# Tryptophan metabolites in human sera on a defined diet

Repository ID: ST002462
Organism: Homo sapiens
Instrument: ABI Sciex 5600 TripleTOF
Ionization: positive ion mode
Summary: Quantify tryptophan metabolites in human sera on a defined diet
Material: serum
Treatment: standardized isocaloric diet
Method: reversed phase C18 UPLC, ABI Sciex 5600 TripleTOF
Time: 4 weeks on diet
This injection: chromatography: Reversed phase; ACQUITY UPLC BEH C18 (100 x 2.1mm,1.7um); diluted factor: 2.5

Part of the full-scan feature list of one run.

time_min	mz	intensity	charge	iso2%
6.48	239.152	2.5e2	-	-
6.48	165.108	2.2e2	-	-
6.48	355.150	1.9e2	-	-
6.48	158.131	1.8e2	-	-
6.48	138.067	1.8e2	-	-
6.48	134.082	1.8e2	-	-
6.48	131.128	1.3e2	-	-
6.48	192.124	1.3e2	-	-
6.48	115.950	1.0e2	-	-
6.48	116.080	9.7e1	-	-
6.48	142.098	6.9e1	-	-
6.48	224.122	6.5e1	-	-
6.52	257.099	3.7e2	-	-
6.52	153.106	3.1e2	-	-
6.52	269.165	1.6e2	-	-
6.52	391.239	1.2e2	-	-
6.52	279.190	1.1e2	-	-
6.52	271.293	7.3e1	-	-
6.52	166.104	7.3e1	-	-
6.56	87.050	4.4e2	-	-
6.56	265.133	1.4e2	-	-
6.56	175.131	4.5e1	-	-
6.60	245.164	4.5e2	-	-
6.60	249.138	1.6e2	-	-
6.60	317.191	1.5e2	-	-
6.60	167.087	6.9e1	-	-
6.60	132.973	5.7e1	-	-
6.63	236.193	4.8e2	-	-
6.63	125.107	2.6e2	-	-
6.63	149.072	2.0e2	-	-
6.63	209.138	1.4e2	-	-
6.63	121.075	1.3e2	-	-
6.63	107.057	1.3e2	-	-
6.63	336.170	1.2e2	-	-
6.63	392.333	1.1e2	-	-
6.63	367.342	1.0e2	-	-
6.63	136.124	9.9e1	-	-
6.63	251.150	9.8e1	-	-
6.63	274.119	9.4e1	-	-
6.63	141.105	8.3e1	-	-
